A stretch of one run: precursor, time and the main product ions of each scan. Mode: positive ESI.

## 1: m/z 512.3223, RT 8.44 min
133.085 (6%)
397.258 (4%)
512.322 (100%)

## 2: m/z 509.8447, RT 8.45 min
133.086 (46%)
221.132 (36%)
507.326 (100%)
508.339 (43%)

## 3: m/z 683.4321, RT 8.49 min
683.429 (100%)

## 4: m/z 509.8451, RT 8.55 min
421.229 (4%)
507.328 (100%)
508.329 (34%)

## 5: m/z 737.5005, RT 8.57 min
737.502 (100%)

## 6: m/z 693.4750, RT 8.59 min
693.474 (100%)

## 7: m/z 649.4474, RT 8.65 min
472.282 (5%)
649.448 (100%)

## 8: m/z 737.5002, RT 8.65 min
737.499 (100%)
737.971 (1%)

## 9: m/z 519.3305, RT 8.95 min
133.086 (5%)
162.988 (7%)
166.090 (5%)
177.109 (9%)
282.280 (5%)
283.285 (5%)
333.189 (10%)
377.212 (6%)
517.370 (62%)
519.331 (100%)

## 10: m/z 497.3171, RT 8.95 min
133.087 (7%)
144.077 (7%)
166.089 (5%)
177.113 (4%)
188.106 (5%)
221.138 (3%)
261.135 (3%)
289.164 (3%)
333.189 (3%)
377.211 (5%)
419.230 (3%)
437.239 (3%)
481.257 (3%)
494.313 (4%)
494.805 (6%)
497.318 (100%)

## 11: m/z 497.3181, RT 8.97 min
133.088 (7%)
144.078 (10%)
289.163 (8%)
333.191 (13%)
419.166 (5%)
497.316 (100%)

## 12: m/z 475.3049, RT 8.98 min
133.086 (7%)
144.077 (6%)
166.087 (5%)
177.113 (5%)
289.166 (4%)
357.201 (4%)
375.213 (6%)
399.286 (3%)
472.301 (4%)
472.799 (3%)
473.342 (38%)
475.303 (100%)

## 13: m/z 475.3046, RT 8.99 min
133.085 (5%)
144.076 (5%)
166.088 (4%)
177.113 (4%)
221.138 (7%)
282.280 (8%)
283.282 (6%)
375.220 (5%)
377.209 (6%)
472.297 (4%)
472.796 (5%)
473.343 (44%)
475.305 (100%)

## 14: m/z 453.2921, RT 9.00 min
133.086 (9%)
144.080 (6%)
177.112 (8%)
289.167 (7%)
333.186 (9%)
377.209 (6%)
450.780 (5%)
451.284 (6%)
453.291 (100%)

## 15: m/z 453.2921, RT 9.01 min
133.084 (8%)
177.111 (9%)
450.783 (5%)
453.291 (100%)

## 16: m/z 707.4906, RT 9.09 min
707.490 (100%)

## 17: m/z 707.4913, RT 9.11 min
707.491 (100%)

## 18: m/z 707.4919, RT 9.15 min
707.492 (100%)

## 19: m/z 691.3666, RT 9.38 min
571.422 (7%)
691.368 (100%)

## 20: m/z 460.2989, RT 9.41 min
177.113 (7%)
333.183 (9%)
457.786 (7%)
460.299 (100%)

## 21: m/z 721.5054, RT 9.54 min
720.446 (3%)
721.505 (100%)

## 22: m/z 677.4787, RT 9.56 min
677.479 (100%)

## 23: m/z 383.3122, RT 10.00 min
324.366 (4%)
338.377 (16%)
350.374 (8%)
368.386 (29%)
383.312 (100%)

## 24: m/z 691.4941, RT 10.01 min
133.083 (1%)
691.496 (100%)

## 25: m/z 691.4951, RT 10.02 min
134.090 (1%)
691.494 (100%)

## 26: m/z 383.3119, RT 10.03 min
324.352 (6%)
338.375 (21%)
350.373 (10%)
368.384 (49%)
383.310 (100%)

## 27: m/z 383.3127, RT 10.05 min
115.089 (3%)
338.377 (21%)
350.373 (7%)
368.387 (39%)
369.383 (3%)
383.312 (100%)

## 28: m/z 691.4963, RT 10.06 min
691.495 (100%)

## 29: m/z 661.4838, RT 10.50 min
177.107 (2%)
661.485 (100%)

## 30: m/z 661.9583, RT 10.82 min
133.085 (100%)
144.077 (53%)
166.088 (93%)
177.111 (74%)
188.103 (58%)
457.313 (52%)
499.355 (65%)

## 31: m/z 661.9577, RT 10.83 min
133.086 (100%)
144.076 (77%)
166.089 (45%)
177.112 (35%)
210.115 (46%)
221.138 (45%)
377.213 (34%)
421.237 (46%)
659.464 (63%)

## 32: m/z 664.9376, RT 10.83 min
144.075 (9%)
177.113 (6%)
188.102 (7%)
664.936 (100%)

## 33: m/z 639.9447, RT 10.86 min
133.085 (100%)
177.109 (50%)
188.101 (46%)
210.118 (30%)
221.135 (67%)
265.158 (28%)
377.208 (42%)

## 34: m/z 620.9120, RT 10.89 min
133.085 (8%)
144.075 (10%)
166.088 (8%)
177.111 (12%)
620.909 (100%)

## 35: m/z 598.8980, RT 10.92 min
133.084 (11%)
144.074 (7%)
177.109 (9%)
188.099 (8%)
598.895 (100%)

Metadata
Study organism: Homo sapiens
Acquired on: maXis
Preparation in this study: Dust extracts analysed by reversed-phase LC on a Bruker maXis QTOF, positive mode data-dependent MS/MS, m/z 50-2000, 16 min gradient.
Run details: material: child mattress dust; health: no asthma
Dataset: Mattress Dust
Repository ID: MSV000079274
